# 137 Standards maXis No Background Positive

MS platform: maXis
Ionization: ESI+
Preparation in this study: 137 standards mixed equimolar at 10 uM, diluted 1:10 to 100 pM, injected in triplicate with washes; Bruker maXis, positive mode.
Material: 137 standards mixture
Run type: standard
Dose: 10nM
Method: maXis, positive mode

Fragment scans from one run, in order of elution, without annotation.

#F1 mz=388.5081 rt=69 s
| Mass | Intensity |
| :--- | :--- |
| 341.2442 | 118 |
| 317.9931 | 108 |
| 311.2524 | 94 |
| 311.2039 | 106 |
| 310.2085 | 149 |
| 309.1993 | 330 |
| 297.1304 | 101 |
| 281.0032 | 94 |
| 241.1911 | 92 |
| 192.9121 | 89 |
| 174.9008 | 88 |
| 174.0133 | 112 |
| 150.0239 | 95 |
| 149.0237 | 999 |
| 121.1026 | 91 |
| 116.9623 | 98 |
| 111.0438 | 109 |
| 101.0616 | 135 |

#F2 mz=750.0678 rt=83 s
| Mass | Intensity |
| :--- | :--- |
| 705.9902 | 86 |
| 673.1446 | 96 |
| 644.0002 | 265 |
| 603.1856 | 84 |
| 586.1511 | 81 |
| 561.5889 | 100 |
| 549.2627 | 103 |
| 468.8557 | 89 |
| 468.7825 | 100 |
| 442.8153 | 93 |
| 439.8710 | 120 |
| 418.0471 | 89 |
| 383.3124 | 79 |
| 371.0432 | 78 |
| 290.9604 | 101 |
| 148.9763 | 96 |
| 130.1587 | 123 |
| 129.0517 | 999 |

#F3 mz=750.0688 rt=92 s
| Mass | Intensity |
| :--- | :--- |
| 705.9748 | 107 |
| 701.8372 | 74 |
| 644.0051 | 125 |
| 635.0677 | 90 |
| 555.8844 | 72 |
| 542.8058 | 94 |
| 522.9001 | 74 |
| 494.7244 | 71 |
| 419.1005 | 71 |
| 398.8243 | 86 |
| 392.8482 | 72 |
| 347.7076 | 78 |
| 170.0760 | 83 |
| 158.9778 | 86 |
| 148.9816 | 83 |
| 130.1542 | 71 |
| 129.0732 | 123 |
| 129.0514 | 999 |

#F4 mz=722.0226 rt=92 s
| Mass | Intensity |
| :--- | :--- |
| 706.9656 | 95 |
| 644.0115 | 999 |
| 630.5021 | 103 |
| 619.6919 | 107 |
| 609.0587 | 95 |
| 602.0311 | 93 |
| 582.0054 | 97 |
| 551.0253 | 132 |
| 517.2604 | 109 |
| 499.8846 | 128 |
| 472.8113 | 116 |
| 449.5507 | 116 |
| 389.1728 | 101 |
| 370.2128 | 116 |
| 353.8434 | 99 |
| 269.2160 | 97 |
| 120.9888 | 97 |
| 101.0393 | 99 |

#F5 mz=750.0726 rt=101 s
| Mass | Intensity |
| :--- | :--- |
| 747.1641 | 70 |
| 706.0516 | 76 |
| 636.8625 | 92 |
| 630.9365 | 81 |
| 622.6499 | 92 |
| 602.0096 | 98 |
| 577.1569 | 76 |
| 537.0319 | 105 |
| 453.1575 | 75 |
| 444.1508 | 80 |
| 436.8286 | 70 |
| 365.8310 | 80 |
| 298.9012 | 90 |
| 130.1635 | 171 |
| 130.0508 | 72 |
| 129.0520 | 999 |
| 107.0860 | 103 |
| 104.0468 | 112 |

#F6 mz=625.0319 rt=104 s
| Mass | Intensity |
| :--- | :--- |
| 623.0308 | 406 |
| 622.0291 | 999 |
| 558.0159 | 59 |
| 541.0099 | 36 |
| 540.0068 | 126 |
| 478.9878 | 21 |
| 477.9881 | 54 |
| 475.9917 | 32 |
| 455.9874 | 41 |
| 415.9708 | 39 |
| 413.9764 | 29 |
| 393.9712 | 73 |
| 351.9603 | 32 |
| 331.9513 | 24 |
| 289.9418 | 22 |

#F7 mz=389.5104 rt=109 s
| Mass | Intensity |
| :--- | :--- |
| 387.2603 | 118 |
| 310.2140 | 110 |
| 309.1679 | 120 |
| 308.8779 | 142 |
| 253.1383 | 110 |
| 209.0461 | 118 |
| 193.1026 | 116 |
| 191.0583 | 110 |
| 150.0257 | 223 |
| 149.0225 | 999 |
| 147.0632 | 122 |
| 136.9754 | 129 |
| 130.0641 | 142 |
| 122.0275 | 140 |
| 106.9091 | 118 |
| 101.0607 | 118 |
| 101.0153 | 133 |
| 98.9520 | 137 |

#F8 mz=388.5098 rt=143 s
| Mass | Intensity |
| :--- | :--- |
| 372.8952 | 85 |
| 309.1997 | 131 |
| 295.1907 | 88 |
| 257.1074 | 84 |
| 225.0550 | 87 |
| 190.9265 | 87 |
| 166.9073 | 84 |
| 166.8765 | 87 |
| 159.1133 | 97 |
| 157.1035 | 84 |
| 149.0226 | 999 |
| 147.0705 | 87 |
| 134.9906 | 99 |
| 131.9772 | 95 |
| 129.0535 | 94 |
| 121.0282 | 102 |
| 120.9233 | 84 |
| 110.0647 | 97 |

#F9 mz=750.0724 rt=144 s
| Mass | Intensity |
| :--- | :--- |
| 729.9380 | 105 |
| 705.9905 | 107 |
| 701.9510 | 125 |
| 658.8878 | 101 |
| 652.8094 | 83 |
| 643.9955 | 147 |
| 620.7319 | 85 |
| 602.0294 | 83 |
| 583.0991 | 81 |
| 553.1508 | 90 |
| 464.8399 | 120 |
| 462.9218 | 100 |
| 454.8944 | 79 |
| 200.0313 | 85 |
| 135.0021 | 118 |
| 130.0556 | 93 |
| 129.0519 | 999 |
| 128.0626 | 113 |

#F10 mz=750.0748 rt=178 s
| Mass | Intensity |
| :--- | :--- |
| 659.0157 | 84 |
| 639.8815 | 86 |
| 623.7321 | 103 |
| 599.7002 | 79 |
| 549.0302 | 82 |
| 536.9539 | 95 |
| 526.9861 | 89 |
| 511.1392 | 89 |
| 496.8317 | 78 |
| 396.8975 | 87 |
| 392.2104 | 91 |
| 365.0635 | 81 |
| 298.9976 | 79 |
| 267.1229 | 105 |
| 203.0029 | 84 |
| 158.9729 | 94 |
| 135.0068 | 86 |
| 129.0519 | 999 |

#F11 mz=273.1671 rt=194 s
| Mass | Intensity |
| :--- | :--- |
| 273.1662 | 999 |
| 271.2128 | 106 |
| 271.1703 | 113 |
| 252.9140 | 85 |
| 249.0717 | 117 |
| 248.9368 | 103 |
| 244.1331 | 96 |
| 237.0015 | 113 |
| 207.0506 | 110 |
| 199.9273 | 108 |
| 199.0681 | 130 |
| 196.9756 | 85 |
| 175.0850 | 101 |
| 161.1333 | 85 |
| 151.8435 | 84 |
| 149.1317 | 104 |
| 143.0030 | 89 |
| 97.9874 | 110 |

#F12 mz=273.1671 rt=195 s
| Mass | Intensity |
| :--- | :--- |
| 273.1664 | 999 |
| 270.9281 | 103 |
| 236.8974 | 83 |
| 227.0876 | 79 |
| 214.1006 | 105 |
| 197.0489 | 79 |
| 193.1138 | 116 |
| 172.9137 | 80 |
| 171.0341 | 117 |
| 166.9485 | 79 |
| 155.0621 | 99 |
| 147.0922 | 86 |
| 139.0723 | 100 |
| 133.0964 | 79 |
| 131.0881 | 82 |
| 111.0828 | 83 |
| 93.0701 | 108 |
| 84.9602 | 80 |

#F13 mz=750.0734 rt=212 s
| Mass | Intensity |
| :--- | :--- |
| 731.9412 | 91 |
| 723.9763 | 90 |
| 711.9435 | 106 |
| 701.9537 | 103 |
| 644.1429 | 96 |
| 644.0066 | 98 |
| 622.0219 | 128 |
| 602.0253 | 105 |
| 525.9143 | 86 |
| 494.7735 | 91 |
| 477.0877 | 88 |
| 414.9560 | 98 |
| 414.2638 | 91 |
| 262.9933 | 98 |
| 154.9978 | 98 |
| 129.0517 | 999 |
| 119.0094 | 90 |
| 69.0986 | 96 |

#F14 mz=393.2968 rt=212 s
| Mass | Intensity |
| :--- | :--- |
| 393.2986 | 46 |
| 327.1594 | 42 |
| 308.8745 | 42 |
| 307.1348 | 47 |
| 279.1070 | 43 |
| 202.9745 | 41 |
| 188.0893 | 199 |
| 187.0860 | 999 |
| 186.8801 | 49 |
| 160.9908 | 44 |
| 159.0934 | 75 |
| 150.0244 | 107 |
| 149.0233 | 472 |
| 140.0021 | 46 |
| 119.0578 | 73 |
| 105.0693 | 42 |
| 84.9876 | 52 |
| 52.9968 | 47 |

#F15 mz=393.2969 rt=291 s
| Mass | Intensity |
| :--- | :--- |
| 393.2969 | 180 |
| 391.2226 | 191 |
| 365.1279 | 119 |
| 327.1524 | 207 |
| 317.9967 | 130 |
| 281.1717 | 163 |
| 269.1019 | 130 |
| 249.1405 | 139 |
| 242.9169 | 130 |
| 205.0985 | 143 |
| 189.0141 | 123 |
| 188.1513 | 121 |
| 183.0196 | 126 |
| 159.0004 | 123 |
| 149.0224 | 999 |
| 148.1259 | 134 |
| 122.0693 | 128 |
| 115.9583 | 150 |

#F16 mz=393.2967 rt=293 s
| Mass | Intensity |
| :--- | :--- |
| 393.2972 | 285 |
| 347.1846 | 212 |
| 343.1299 | 125 |
| 331.2144 | 114 |
| 329.1936 | 194 |
| 313.9365 | 130 |
| 311.1215 | 125 |
| 309.1498 | 196 |
| 277.1045 | 129 |
| 235.0924 | 114 |
| 229.0960 | 116 |
| 214.1674 | 112 |
| 200.9037 | 114 |
| 185.0447 | 123 |
| 167.0383 | 110 |
| 149.0223 | 999 |
| 135.0044 | 114 |
| 126.9827 | 110 |

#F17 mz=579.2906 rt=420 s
| Mass | Intensity |
| :--- | :--- |
| 414.7937 | 72 |
| 413.7336 | 81 |
| 399.9168 | 76 |
| 330.8324 | 71 |
| 319.1462 | 100 |
| 311.2617 | 66 |
| 303.1478 | 66 |
| 302.1451 | 328 |
| 301.1392 | 999 |
| 293.2469 | 64 |
| 282.9426 | 70 |
| 245.0753 | 114 |
| 216.9606 | 68 |
| 214.8079 | 81 |
| 165.1730 | 83 |
| 115.0822 | 83 |
| 101.0033 | 79 |
| 90.9761 | 79 |

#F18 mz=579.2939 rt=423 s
| Mass | Intensity |
| :--- | :--- |
| 515.1334 | 83 |
| 497.3678 | 86 |
| 422.7416 | 80 |
| 403.9942 | 79 |
| 386.8195 | 82 |
| 353.0923 | 98 |
| 348.0785 | 95 |
| 336.9605 | 88 |
| 329.2038 | 80 |
| 306.1762 | 82 |
| 303.1652 | 103 |
| 302.1472 | 134 |
| 301.1407 | 999 |
| 299.1969 | 88 |
| 298.2372 | 91 |
| 277.0086 | 77 |
| 238.9825 | 80 |
| 220.9021 | 101 |

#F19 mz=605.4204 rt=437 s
| Mass | Intensity |
| :--- | :--- |
| 605.4186 | 999 |
| 467.9566 | 86 |
| 421.1991 | 75 |
| 384.2043 | 75 |
| 347.0777 | 87 |
| 337.1173 | 89 |
| 333.2377 | 78 |
| 324.8717 | 80 |
| 318.0676 | 84 |
| 307.1474 | 78 |
| 287.0402 | 114 |
| 268.8443 | 77 |
| 234.9523 | 77 |
| 201.0869 | 80 |
| 185.0501 | 89 |
| 183.1243 | 77 |
| 134.9975 | 96 |
| 132.9826 | 200 |

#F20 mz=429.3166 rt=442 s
| Mass | Intensity |
| :--- | :--- |
| 429.3163 | 999 |
| 386.0847 | 62 |
| 371.1920 | 96 |
| 317.3376 | 67 |
| 312.3033 | 98 |
| 311.2961 | 124 |
| 309.2169 | 55 |
| 203.0736 | 56 |
| 201.0165 | 61 |
| 178.0964 | 55 |
| 177.1612 | 57 |
| 170.8989 | 56 |
| 163.0009 | 66 |
| 148.9593 | 63 |
| 129.0205 | 67 |
| 111.1183 | 59 |
| 107.0901 | 58 |
| 77.0383 | 77 |

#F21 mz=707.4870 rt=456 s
| Mass | Intensity |
| :--- | :--- |
| 707.4916 | 999 |
| 593.3253 | 69 |
| 567.7446 | 75 |
| 533.6745 | 65 |
| 425.8837 | 59 |
| 346.2377 | 59 |
| 344.9000 | 57 |
| 326.0948 | 92 |
| 309.8956 | 75 |
| 297.2711 | 80 |
| 288.9262 | 97 |
| 279.0071 | 58 |
| 248.9180 | 61 |
| 231.1045 | 58 |
| 200.9039 | 66 |
| 186.9018 | 57 |
| 133.1033 | 64 |
| 132.9874 | 90 |

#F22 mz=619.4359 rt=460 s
| Mass | Intensity |
| :--- | :--- |
| 619.4381 | 568 |
| 558.0140 | 277 |
| 541.0084 | 105 |
| 540.0056 | 999 |
| 477.9880 | 553 |
| 475.9925 | 341 |
| 457.9768 | 95 |
| 455.9852 | 114 |
| 415.9726 | 116 |
| 413.9792 | 265 |
| 395.9665 | 72 |
| 393.9714 | 161 |
| 351.9634 | 81 |
| 331.9552 | 146 |
| 291.9399 | 127 |
| 289.9415 | 69 |
| 247.9317 | 102 |
| 125.9899 | 76 |

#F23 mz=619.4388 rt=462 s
| Mass | Intensity |
| :--- | :--- |
| 619.4316 | 123 |
| 558.0143 | 401 |
| 541.0045 | 106 |
| 540.0075 | 999 |
| 478.9865 | 109 |
| 477.9865 | 436 |
| 475.9912 | 328 |
| 457.9826 | 145 |
| 455.9877 | 247 |
| 415.9746 | 118 |
| 393.9716 | 275 |
| 353.9547 | 137 |
| 351.9616 | 121 |
| 334.9405 | 88 |
| 331.9539 | 146 |
| 309.9478 | 92 |
| 289.9429 | 155 |
| 267.9402 | 90 |

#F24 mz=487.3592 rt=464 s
| Mass | Intensity |
| :--- | :--- |
| 487.3590 | 999 |
| 485.3612 | 23 |
| 485.1152 | 46 |
| 372.8840 | 23 |
| 332.0741 | 23 |
| 316.1848 | 23 |
| 313.9298 | 24 |
| 307.7124 | 29 |
| 286.8351 | 23 |
| 265.0962 | 24 |
| 248.2097 | 31 |
| 226.9529 | 30 |
| 209.1182 | 26 |
| 164.9229 | 23 |
| 153.0119 | 33 |
| 141.9543 | 27 |
| 117.0764 | 26 |
| 107.9663 | 23 |

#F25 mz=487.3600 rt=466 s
| Mass | Intensity |
| :--- | :--- |
| 487.3597 | 999 |
| 485.1114 | 80 |
| 480.0666 | 66 |
| 433.1595 | 62 |
| 380.8258 | 68 |
| 342.8797 | 58 |
| 315.1761 | 104 |
| 303.2164 | 63 |
| 259.0748 | 61 |
| 226.9498 | 63 |
| 208.9399 | 65 |
| 197.0593 | 62 |
| 167.0332 | 62 |
| 163.0772 | 83 |
| 162.0127 | 72 |
| 153.0708 | 64 |
| 147.9083 | 74 |
| 135.0064 | 72 |

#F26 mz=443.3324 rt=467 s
| Mass | Intensity |
| :--- | :--- |
| 443.3335 | 999 |
| 441.2648 | 40 |
| 441.2315 | 39 |
| 382.8185 | 45 |
| 381.1943 | 42 |
| 361.1277 | 43 |
| 315.1883 | 72 |
| 252.9487 | 45 |
| 233.0790 | 45 |
| 227.1864 | 43 |
| 222.9040 | 45 |
| 213.0460 | 38 |
| 176.9698 | 46 |
| 164.9637 | 37 |
| 152.9773 | 37 |
| 142.9578 | 62 |
| 95.0830 | 39 |
| 91.0520 | 39 |

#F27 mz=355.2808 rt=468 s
| Mass | Intensity |
| :--- | :--- |
| 355.2802 | 999 |
| 321.1917 | 125 |
| 308.0261 | 134 |
| 297.0757 | 96 |
| 293.8431 | 101 |
| 293.2130 | 103 |
| 277.2237 | 156 |
| 273.1760 | 115 |
| 269.0693 | 96 |
| 267.1683 | 96 |
| 222.1122 | 101 |
| 214.1267 | 113 |
| 173.0941 | 105 |
| 150.0021 | 113 |
| 140.1433 | 99 |
| 128.9550 | 122 |
| 107.0881 | 122 |
| 99.0628 | 103 |

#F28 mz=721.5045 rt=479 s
| Mass | Intensity |
| :--- | :--- |
| 721.5057 | 999 |
| 665.5690 | 155 |
| 431.3243 | 129 |
| 415.1542 | 134 |
| 411.9807 | 125 |
| 402.8093 | 129 |
| 386.8977 | 127 |
| 378.9388 | 157 |
| 371.2464 | 122 |
| 359.1466 | 132 |
| 344.2319 | 122 |
| 328.0577 | 134 |
| 297.2812 | 157 |
| 277.0284 | 125 |
| 258.8124 | 160 |
| 217.0807 | 127 |
| 157.0911 | 127 |
| 102.0650 | 162 |

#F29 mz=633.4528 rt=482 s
| Mass | Intensity |
| :--- | :--- |
| 633.4505 | 999 |
| 631.4481 | 42 |
| 589.5107 | 46 |
| 480.7113 | 45 |
| 472.7855 | 53 |
| 335.2913 | 48 |
| 334.8946 | 42 |
| 321.2273 | 45 |
| 315.2130 | 51 |
| 303.1748 | 55 |
| 302.2236 | 51 |
| 299.9608 | 50 |
| 259.0491 | 42 |
| 248.0937 | 50 |
| 199.8513 | 48 |
| 199.2392 | 58 |
| 184.9853 | 46 |
| 158.9651 | 48 |

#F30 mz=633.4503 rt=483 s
| Mass | Intensity |
| :--- | :--- |
| 633.4562 | 999 |
| 522.3826 | 85 |
| 467.3680 | 83 |
| 431.3865 | 98 |
| 365.1548 | 76 |
| 362.8677 | 83 |
| 359.2716 | 80 |
| 356.8716 | 81 |
| 301.2155 | 134 |
| 300.8947 | 79 |
| 296.8977 | 85 |
| 286.0948 | 92 |
| 251.9034 | 85 |
| 200.0285 | 77 |
| 144.0176 | 77 |
| 141.0108 | 107 |
| 122.0606 | 81 |
| 97.0824 | 77 |

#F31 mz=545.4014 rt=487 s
| Mass | Intensity |
| :--- | :--- |
| 545.4003 | 999 |
| 527.1091 | 34 |
| 459.9794 | 35 |
| 380.0386 | 32 |
| 379.1777 | 33 |
| 365.9793 | 32 |
| 332.9330 | 32 |
| 330.2217 | 35 |
| 316.7537 | 35 |
| 313.9507 | 33 |
| 284.2117 | 35 |
| 276.8531 | 32 |
| 244.8448 | 33 |
| 195.1357 | 33 |
| 171.0133 | 36 |
| 161.0222 | 37 |
| 128.1391 | 34 |
| 80.9445 | 34 |

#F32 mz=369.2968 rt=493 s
| Mass | Intensity |
| :--- | :--- |
| 369.2964 | 999 |
| 342.1918 | 85 |
| 319.1855 | 66 |
| 302.8946 | 62 |
| 289.1391 | 81 |
| 263.2028 | 59 |
| 241.0430 | 67 |
| 233.0852 | 77 |
| 226.9528 | 87 |
| 226.8929 | 75 |
| 176.1493 | 68 |
| 173.1308 | 71 |
| 124.0840 | 56 |
| 113.0610 | 90 |
| 111.0451 | 96 |
| 101.0594 | 111 |
| 95.0874 | 77 |
| 80.9463 | 106 |

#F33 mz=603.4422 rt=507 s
| Mass | Intensity |
| :--- | :--- |
| 603.4400 | 999 |
| 601.4942 | 45 |
| 537.7739 | 41 |
| 522.9912 | 42 |
| 403.3112 | 47 |
| 377.2148 | 51 |
| 365.1317 | 45 |
| 281.0365 | 47 |
| 249.1080 | 49 |
| 242.8549 | 47 |
| 228.9185 | 48 |
| 211.0441 | 48 |
| 184.8814 | 45 |
| 184.1129 | 48 |
| 164.9177 | 52 |
| 161.0222 | 50 |
| 135.0067 | 50 |
| 132.9829 | 44 |

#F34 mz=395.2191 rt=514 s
| Mass | Intensity |
| :--- | :--- |
| 393.2957 | 399 |
| 329.1771 | 676 |
| 199.0273 | 297 |
| 198.9974 | 327 |
| 189.0052 | 999 |
| 185.0124 | 382 |
| 184.9850 | 462 |
| 176.9934 | 336 |
| 174.9910 | 670 |
| 170.9950 | 500 |
| 167.0398 | 327 |
| 158.9925 | 508 |
| 156.9781 | 421 |
| 152.9977 | 292 |
| 142.9991 | 545 |
| 132.9950 | 321 |
| 131.0010 | 484 |
| 116.9739 | 687 |

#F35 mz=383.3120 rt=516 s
| Mass | Intensity |
| :--- | :--- |
| 383.3123 | 999 |
| 381.3220 | 152 |
| 381.2862 | 81 |
| 336.3187 | 69 |
| 319.0755 | 68 |
| 309.8817 | 83 |
| 301.2948 | 74 |
| 295.2352 | 64 |
| 241.9946 | 74 |
| 225.0313 | 76 |
| 218.8859 | 74 |
| 215.8875 | 72 |
| 205.9450 | 75 |
| 191.0200 | 65 |
| 184.8852 | 64 |
| 150.9507 | 66 |
| 111.0409 | 63 |
| 105.0693 | 83 |

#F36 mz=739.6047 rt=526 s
| Mass | Intensity |
| :--- | :--- |
| 603.4349 | 64 |
| 464.8356 | 65 |
| 431.1097 | 67 |
| 382.3022 | 118 |
| 381.2997 | 999 |
| 379.2773 | 110 |
| 374.7091 | 69 |
| 356.1958 | 63 |
| 355.2547 | 69 |
| 337.9465 | 62 |
| 337.1759 | 79 |
| 324.1771 | 65 |
| 228.9938 | 64 |
| 217.0690 | 72 |
| 202.9009 | 66 |
| 197.0146 | 68 |
| 101.0613 | 65 |
| 97.0275 | 65 |

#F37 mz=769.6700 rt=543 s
| Mass | Intensity |
| :--- | :--- |
| 769.6714 | 999 |
| 449.2922 | 177 |
| 436.2747 | 122 |
| 435.2801 | 170 |
| 281.1072 | 245 |
| 267.0891 | 154 |
| 247.0119 | 211 |
| 230.0018 | 182 |
| 229.0030 | 369 |
| 213.0068 | 423 |
| 210.9908 | 199 |
| 198.9969 | 154 |
| 197.0125 | 232 |
| 194.9955 | 276 |
| 182.9966 | 153 |
| 179.0016 | 173 |
| 162.9783 | 128 |
| 127.0322 | 132 |

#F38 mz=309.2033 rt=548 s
| Mass | Intensity |
| :--- | :--- |
| 262.1783 | 307 |
| 262.1525 | 301 |
| 258.8605 | 486 |
| 243.8661 | 296 |
| 236.8730 | 301 |
| 221.9021 | 375 |
| 219.8870 | 301 |
| 219.8658 | 539 |
| 218.8682 | 999 |
| 185.0286 | 317 |
| 156.1408 | 291 |
| 156.0177 | 386 |
| 153.0118 | 433 |
| 137.0103 | 349 |
| 135.0022 | 328 |
| 128.9280 | 301 |
| 124.0918 | 349 |
| 95.0947 | 349 |

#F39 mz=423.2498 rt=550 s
| Mass | Intensity |
| :--- | :--- |
| 359.2058 | 224 |
| 189.0050 | 447 |
| 187.0262 | 318 |
| 187.0039 | 324 |
| 185.0098 | 999 |
| 177.0028 | 312 |
| 176.9843 | 329 |
| 175.9935 | 213 |
| 174.9908 | 681 |
| 172.9916 | 219 |
| 170.9942 | 663 |
| 160.9883 | 228 |
| 158.9960 | 392 |
| 157.0135 | 213 |
| 145.0146 | 268 |
| 144.9926 | 211 |
| 143.0002 | 349 |
| 131.0018 | 406 |

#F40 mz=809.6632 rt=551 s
| Mass | Intensity |
| :--- | :--- |
| 809.6636 | 999 |
| 807.6511 | 15 |
| 797.0594 | 10 |
| 792.9521 | 11 |
| 770.6728 | 10 |
| 769.6584 | 14 |
| 763.5003 | 9 |
| 751.1094 | 11 |
| 678.5406 | 10 |
| 631.3864 | 11 |
| 496.8628 | 9 |
| 254.9922 | 9 |
| 241.0430 | 10 |
| 213.0142 | 13 |
| 194.9941 | 16 |
| 186.1362 | 11 |
| 181.9454 | 9 |
| 178.9944 | 9 |

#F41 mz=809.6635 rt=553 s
| Mass | Intensity |
| :--- | :--- |
| 809.6637 | 999 |
| 771.6812 | 17 |
| 770.6708 | 26 |
| 769.6631 | 24 |
| 716.6189 | 18 |
| 695.9518 | 19 |
| 687.6956 | 17 |
| 558.3107 | 16 |
| 525.3765 | 20 |
| 470.2174 | 16 |
| 402.7208 | 19 |
| 267.0840 | 17 |
| 259.0652 | 17 |
| 223.1416 | 16 |
| 195.0080 | 19 |
| 184.8910 | 16 |
| 158.9730 | 16 |
| 117.0957 | 22 |

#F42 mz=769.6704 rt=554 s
| Mass | Intensity |
| :--- | :--- |
| 769.6733 | 999 |
| 444.3146 | 118 |
| 436.2864 | 135 |
| 435.2779 | 155 |
| 329.2390 | 122 |
| 267.0902 | 205 |
| 229.0005 | 421 |
| 217.0018 | 135 |
| 214.9882 | 157 |
| 213.0040 | 530 |
| 210.9901 | 240 |
| 197.9745 | 143 |
| 197.0121 | 324 |
| 195.9958 | 173 |
| 194.9938 | 220 |
| 180.9791 | 268 |
| 179.0009 | 320 |
| 109.0307 | 120 |

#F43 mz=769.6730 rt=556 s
| Mass | Intensity |
| :--- | :--- |
| 769.6714 | 999 |
| 449.2868 | 180 |
| 281.1154 | 262 |
| 249.0790 | 129 |
| 247.0136 | 218 |
| 230.0032 | 219 |
| 229.0019 | 274 |
| 214.9850 | 155 |
| 214.0164 | 185 |
| 213.0070 | 282 |
| 210.9886 | 168 |
| 199.9921 | 154 |
| 198.9874 | 251 |
| 197.0112 | 279 |
| 196.9816 | 132 |
| 194.9980 | 143 |
| 180.9785 | 261 |
| 178.9991 | 187 |

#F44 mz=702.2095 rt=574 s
| Mass | Intensity |
| :--- | :--- |
| 445.1345 | 247 |
| 429.0930 | 344 |
| 372.0918 | 185 |
| 359.0254 | 351 |
| 356.0726 | 489 |
| 355.0676 | 999 |
| 341.0215 | 208 |
| 300.0663 | 251 |
| 299.0612 | 468 |
| 286.0095 | 210 |
| 285.0073 | 351 |
| 284.8103 | 238 |
| 281.0501 | 360 |
| 225.0438 | 279 |
| 223.0604 | 371 |
| 193.1029 | 185 |
| 167.0599 | 270 |
| 86.0817 | 217 |

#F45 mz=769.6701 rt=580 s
| Mass | Intensity |
| :--- | :--- |
| 769.6689 | 999 |
| 283.0829 | 99 |
| 281.1024 | 269 |
| 247.0118 | 95 |
| 232.9947 | 87 |
| 230.0035 | 118 |
| 229.0003 | 492 |
| 215.0217 | 130 |
| 214.9846 | 277 |
| 213.0062 | 398 |
| 210.9894 | 178 |
| 198.9903 | 247 |
| 197.0122 | 240 |
| 196.9773 | 94 |
| 194.9961 | 315 |
| 180.9783 | 206 |
| 179.0014 | 360 |
| 164.9859 | 115 |

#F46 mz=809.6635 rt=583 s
| Mass | Intensity |
| :--- | :--- |
| 809.6646 | 999 |
| 796.5787 | 145 |
| 772.6790 | 130 |
| 771.6662 | 181 |
| 770.6703 | 210 |
| 769.6718 | 327 |
| 567.3520 | 140 |
| 453.7932 | 132 |
| 442.2998 | 164 |
| 435.2795 | 179 |
| 399.8102 | 132 |
| 312.2064 | 149 |
| 257.2130 | 134 |
| 213.0053 | 215 |
| 179.0371 | 132 |
| 176.9948 | 138 |
| 170.9693 | 155 |
| 164.9894 | 151 |

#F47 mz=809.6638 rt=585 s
| Mass | Intensity |
| :--- | :--- |
| 809.6664 | 999 |
| 771.6771 | 299 |
| 770.8354 | 137 |
| 769.6721 | 258 |
| 583.8876 | 139 |
| 549.8324 | 143 |
| 548.4255 | 213 |
| 441.3003 | 164 |
| 421.9874 | 145 |
| 393.2997 | 149 |
| 326.9107 | 192 |
| 281.1103 | 135 |
| 247.0087 | 149 |
| 231.0141 | 154 |
| 229.0022 | 406 |
| 197.0094 | 201 |
| 193.1140 | 141 |
| 179.0016 | 181 |

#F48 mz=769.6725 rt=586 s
| Mass | Intensity |
| :--- | :--- |
| 769.6716 | 999 |
| 435.2766 | 87 |
| 283.0859 | 94 |
| 281.1068 | 176 |
| 267.0877 | 98 |
| 247.0108 | 203 |
| 230.9837 | 106 |
| 229.0011 | 433 |
| 214.9879 | 186 |
| 213.0072 | 341 |
| 210.9926 | 178 |
| 198.9911 | 135 |
| 197.0117 | 301 |
| 196.9751 | 95 |
| 194.9970 | 207 |
| 180.0025 | 106 |
| 179.0001 | 145 |
| 164.9832 | 154 |

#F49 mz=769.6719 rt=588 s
| Mass | Intensity |
| :--- | :--- |
| 769.6729 | 999 |
| 283.0830 | 103 |
| 247.0099 | 176 |
| 232.9986 | 164 |
| 230.0005 | 95 |
| 229.0004 | 459 |
| 214.9843 | 146 |
| 214.0048 | 93 |
| 213.0059 | 258 |
| 210.9942 | 133 |
| 198.9933 | 166 |
| 197.0122 | 226 |
| 196.9757 | 216 |
| 194.9945 | 142 |
| 180.9810 | 114 |
| 179.9995 | 88 |
| 179.0023 | 276 |
| 164.9867 | 149 |

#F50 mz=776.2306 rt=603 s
| Mass | Intensity |
| :--- | :--- |
| 445.1208 | 267 |
| 430.0915 | 323 |
| 429.0904 | 587 |
| 372.0952 | 350 |
| 371.0967 | 691 |
| 360.0313 | 388 |
| 359.0286 | 469 |
| 358.0715 | 290 |
| 356.0717 | 613 |
| 355.0697 | 999 |
| 343.0200 | 256 |
| 341.0190 | 298 |
| 299.0656 | 404 |
| 286.0154 | 246 |
| 285.0066 | 228 |
| 281.0519 | 210 |
| 225.0420 | 238 |
| 223.0680 | 238 |

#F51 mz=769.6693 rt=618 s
| Mass | Intensity |
| :--- | :--- |
| 769.6747 | 999 |
| 449.2916 | 154 |
| 435.2814 | 226 |
| 267.0885 | 169 |
| 263.0998 | 180 |
| 247.0147 | 236 |
| 229.0004 | 213 |
| 214.9845 | 362 |
| 213.0066 | 355 |
| 210.9917 | 323 |
| 198.0106 | 161 |
| 197.0091 | 156 |
| 196.9781 | 233 |
| 195.9956 | 141 |
| 194.9939 | 215 |
| 180.9794 | 249 |
| 179.0003 | 277 |
| 164.9862 | 128 |

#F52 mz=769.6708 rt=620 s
| Mass | Intensity |
| :--- | :--- |
| 769.6707 | 999 |
| 435.2789 | 139 |
| 283.0852 | 122 |
| 247.0120 | 146 |
| 232.9951 | 117 |
| 229.0016 | 268 |
| 217.0063 | 137 |
| 214.9871 | 198 |
| 213.0057 | 527 |
| 210.9948 | 116 |
| 198.9902 | 167 |
| 198.0067 | 119 |
| 197.0112 | 194 |
| 196.9836 | 159 |
| 194.9975 | 280 |
| 179.0034 | 330 |
| 165.9881 | 132 |
| 164.9844 | 172 |

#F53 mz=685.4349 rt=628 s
| Mass | Intensity |
| :--- | :--- |
| 685.4351 | 999 |
| 683.5996 | 79 |
| 679.4530 | 79 |
| 674.9110 | 71 |
| 668.2858 | 96 |
| 608.3932 | 68 |
| 533.2206 | 77 |
| 519.3976 | 77 |
| 516.3711 | 68 |
| 514.3268 | 70 |
| 439.2050 | 70 |
| 405.2344 | 80 |
| 336.9464 | 93 |
| 285.0134 | 67 |
| 223.8878 | 71 |
| 158.9706 | 90 |
| 121.0175 | 77 |
| 109.1014 | 100 |

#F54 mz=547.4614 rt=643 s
| Mass | Intensity |
| :--- | :--- |
| 545.3998 | 387 |
| 544.5135 | 258 |
| 544.4764 | 290 |
| 544.4300 | 411 |
| 487.3871 | 258 |
| 413.2621 | 330 |
| 365.1671 | 330 |
| 343.2158 | 330 |
| 321.2283 | 322 |
| 301.3612 | 346 |
| 298.3528 | 500 |
| 296.3254 | 491 |
| 265.1649 | 330 |
| 248.1195 | 314 |
| 184.9831 | 467 |
| 167.9934 | 387 |
| 107.9666 | 411 |
| 101.0700 | 999 |

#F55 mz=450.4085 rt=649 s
| Mass | Intensity |
| :--- | :--- |
| 450.4073 | 999 |
| 448.4061 | 74 |
| 369.2581 | 70 |
| 315.3584 | 73 |
| 306.2500 | 66 |
| 305.0718 | 85 |
| 294.1028 | 78 |
| 243.9565 | 70 |
| 237.0387 | 83 |
| 234.0363 | 68 |
| 190.2106 | 68 |
| 186.2288 | 86 |
| 143.0865 | 86 |
| 140.1404 | 68 |
| 134.0959 | 77 |
| 129.0727 | 88 |
| 119.0834 | 70 |
| 94.0625 | 75 |

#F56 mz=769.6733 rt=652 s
| Mass | Intensity |
| :--- | :--- |
| 769.6686 | 999 |
| 435.2684 | 189 |
| 330.2367 | 180 |
| 281.1047 | 193 |
| 267.0916 | 274 |
| 249.0804 | 186 |
| 230.0011 | 260 |
| 228.9993 | 467 |
| 214.9863 | 299 |
| 213.0092 | 516 |
| 210.9884 | 235 |
| 199.0000 | 198 |
| 197.0109 | 253 |
| 196.9784 | 226 |
| 194.9962 | 430 |
| 181.0045 | 161 |
| 179.0005 | 350 |
| 90.0987 | 177 |

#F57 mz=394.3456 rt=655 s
| Mass | Intensity |
| :--- | :--- |
| 394.3456 | 999 |
| 379.3232 | 108 |
| 375.2726 | 94 |
| 349.1968 | 124 |
| 333.2859 | 103 |
| 308.2225 | 105 |
| 282.2117 | 85 |
| 239.0540 | 89 |
| 226.1904 | 87 |
| 209.0813 | 99 |
| 203.0233 | 80 |
| 189.0474 | 90 |
| 169.0256 | 94 |
| 167.0440 | 149 |
| 140.0002 | 87 |
| 135.1065 | 130 |
| 134.0965 | 323 |
| 128.1485 | 234 |

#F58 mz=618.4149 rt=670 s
| Mass | Intensity |
| :--- | :--- |
| 616.4367 | 436 |
| 602.4796 | 404 |
| 558.0130 | 745 |
| 540.0082 | 999 |
| 415.9732 | 396 |
| 413.9774 | 365 |
| 391.9711 | 491 |
| 373.9718 | 373 |
| 373.0305 | 404 |
| 330.0130 | 365 |
| 311.9424 | 444 |
| 285.9474 | 404 |
| 247.2089 | 507 |
| 246.9871 | 357 |
| 188.1163 | 444 |
| 164.9513 | 428 |
| 125.9949 | 516 |
| 121.0679 | 460 |

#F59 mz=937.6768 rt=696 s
| Mass | Intensity |
| :--- | :--- |
| 583.3875 | 179 |
| 487.3211 | 215 |
| 429.2886 | 209 |
| 389.9147 | 169 |
| 371.2352 | 169 |
| 301.2134 | 234 |
| 300.6775 | 188 |
| 289.2331 | 236 |
| 247.1658 | 200 |
| 243.1743 | 415 |
| 233.1749 | 207 |
| 231.1975 | 217 |
| 214.1569 | 417 |
| 185.1368 | 249 |
| 173.1520 | 999 |
| 159.1460 | 166 |
| 117.0906 | 573 |
| 115.1110 | 600 |

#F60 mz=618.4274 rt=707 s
| Mass | Intensity |
| :--- | :--- |
| 615.4901 | 625 |
| 558.0107 | 612 |
| 547.6587 | 537 |
| 541.0078 | 600 |
| 540.0080 | 999 |
| 477.9667 | 612 |
| 462.3161 | 512 |
| 455.9735 | 662 |
| 397.1087 | 600 |
| 393.9774 | 662 |
| 349.9632 | 512 |
| 241.9425 | 725 |
| 241.2043 | 500 |
| 208.9666 | 812 |
| 132.0918 | 899 |
| 125.9883 | 625 |
| 111.9544 | 799 |
| 105.9866 | 812 |

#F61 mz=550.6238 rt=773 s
| Mass | Intensity |
| :--- | :--- |
| 550.6286 | 999 |
| 548.6292 | 64 |
| 548.4709 | 85 |
| 545.9457 | 70 |
| 532.5403 | 83 |
| 477.3601 | 64 |
| 411.2552 | 50 |
| 389.0471 | 70 |
| 382.1767 | 83 |
| 380.7246 | 114 |
| 355.2582 | 70 |
| 334.0255 | 120 |
| 319.1320 | 68 |
| 299.3490 | 221 |
| 297.1543 | 81 |
| 292.2367 | 75 |
| 168.9992 | 91 |
| 168.0005 | 87 |
